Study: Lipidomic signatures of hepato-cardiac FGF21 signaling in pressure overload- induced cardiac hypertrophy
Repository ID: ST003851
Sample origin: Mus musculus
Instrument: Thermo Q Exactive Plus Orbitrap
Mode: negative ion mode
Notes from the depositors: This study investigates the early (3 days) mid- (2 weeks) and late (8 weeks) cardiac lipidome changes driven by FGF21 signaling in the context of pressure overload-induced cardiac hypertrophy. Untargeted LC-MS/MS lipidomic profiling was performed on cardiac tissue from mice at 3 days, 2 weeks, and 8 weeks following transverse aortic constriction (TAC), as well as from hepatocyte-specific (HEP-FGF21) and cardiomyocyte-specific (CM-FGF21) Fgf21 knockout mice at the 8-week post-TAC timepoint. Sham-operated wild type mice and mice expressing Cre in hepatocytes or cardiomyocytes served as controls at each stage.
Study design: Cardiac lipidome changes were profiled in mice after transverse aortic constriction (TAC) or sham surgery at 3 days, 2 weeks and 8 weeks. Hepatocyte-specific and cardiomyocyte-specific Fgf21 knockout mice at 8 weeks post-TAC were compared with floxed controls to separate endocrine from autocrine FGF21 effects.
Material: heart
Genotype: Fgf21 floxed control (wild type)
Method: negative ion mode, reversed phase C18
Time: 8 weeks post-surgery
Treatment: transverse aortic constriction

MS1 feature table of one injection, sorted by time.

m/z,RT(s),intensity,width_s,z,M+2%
399.0096,384,7.4e4,10,-,-
200.9970,385,8.0e4,9,-,-
363.0292,385,9.9e4,18,-,-
355.0209,385,7.6e4,6,-,-
758.5137,386,3.2e5,10,1,-
182.8604,386,1.6e5,14,-,-
920.5652,386,1.5e5,4,-,-
1001.5065,386,1.1e5,5,1,-
869.5672,386,1.1e5,5,-,-
170.9862,386,9.8e4,8,-,-
413.0259,386,8.8e4,8,-,-
218.8771,386,7.1e4,6,-,-
202.9927,386,6.2e4,8,-,-
206.8498,388,1.4e5,13,-,-
209.8489,388,1.4e5,15,-,-
197.0021,388,9.8e4,8,-,-
726.6453,388,8.8e4,8,-,-
211.8491,388,8.0e4,5,-,-
465.0175,388,7.1e4,5,-,-
726.5092,388,6.9e4,5,-,-
401.0059,388,6.8e4,7,-,-
174.9548,388,6.8e4,9,-,-
856.5112,389,1.2e5,5,1,-
240.8247,389,9.1e4,7,-,-
381.0200,389,7.9e4,7,-,-
160.9725,389,6.4e4,19,-,-
179.8589,390,1.8e5,8,-,-
936.4552,390,1.4e5,8,-,-
210.8478,390,1.3e5,9,-,-
242.8231,390,1.1e5,6,-,-
577.0318,390,9.7e4,5,-,-
481.0130,390,7.9e4,7,-,-
257.0048,390,7.4e4,7,-,-
937.4540,391,4.2e5,7,1,-
904.4445,391,3.4e5,8,1,-
886.4552,391,2.8e5,7,1,-
744.5645,391,1.7e5,8,-,-
580.4951,391,1.6e5,6,-,-
246.8236,391,1.3e5,8,-,-
609.0383,391,7.9e4,8,-,-
226.9945,391,7.0e4,6,-,-
906.5503,391,1.2e5,7,1,-
561.0372,391,1.0e5,46,-,-
451.0390,391,6.4e4,4,-,-
919.4002,392,2.2e5,6,1,-
313.0322,392,8.2e4,9,-,-
923.3991,393,3.7e5,7,1,-
922.3996,393,2.4e5,8,-,-
751.5302,393,1.5e5,8,-,-
601.0301,393,7.6e4,6,-,-
579.0280,393,6.3e4,22,-,-
845.4490,394,1.1e5,3,-,-
281.2485,394,1.0e5,6,-,-
255.2328,394,8.9e4,14,-,-
559.0410,394,8.6e4,19,-,-
188.9970,394,8.0e4,39,-,-
279.1635,394,7.7e4,9,-,-
792.5343,395,3.6e5,14,1,-
774.5455,395,3.1e5,5,-,-
743.5270,395,1.3e5,9,-,-
545.0255,395,1.3e5,5,-,-
655.0609,395,8.9e4,4,-,-
455.0144,395,7.7e4,27,-,-
515.0149,395,7.6e4,11,-,-
617.0247,395,6.9e4,9,-,-
569.0243,395,6.8e4,23,-,-
927.4014,395,1.6e5,6,-,-
250.9946,395,1.4e5,18,-,-
262.9948,395,1.1e5,14,-,-
267.0096,395,1.1e5,13,-,-
305.0228,395,1.0e5,12,-,-
547.0215,395,1.0e5,19,-,-
479.0340,395,1.0e5,4,-,-
756.5192,395,9.2e4,9,-,-
599.0540,395,6.5e4,9,-,-
819.5529,396,2.8e5,10,-,-
921.3992,396,1.3e5,9,-,-
838.5775,396,1.3e5,9,-,-
832.5509,396,1.0e5,12,-,-
341.0040,396,1.0e5,14,-,-
497.0241,396,9.7e4,5,-,-
511.0400,396,9.1e4,11,-,-
353.0247,396,8.3e4,13,-,-
333.0184,396,7.8e4,40,-,-
317.0065,396,7.8e4,18,-,-
299.0157,396,7.7e4,15,-,-
447.0277,396,7.0e4,41,-,-
952.4918,397,1.6e5,11,1,-
775.5472,397,1.3e5,9,-,-
948.5431,397,1.3e5,9,-,-
279.2330,397,1.2e5,8,-,-
229.0089,397,8.1e4,32,-,-
387.0269,397,6.8e4,15,-,-
577.0316,397,6.1e4,9,-,-
870.5464,398,1.3e5,10,-,-
661.0314,398,7.9e4,6,-,-
591.0282,398,7.3e4,9,-,-
201.9399,399,3.2e5,31,-,-
868.5352,399,2.6e5,11,1,-
820.5540,399,1.5e5,9,-,-
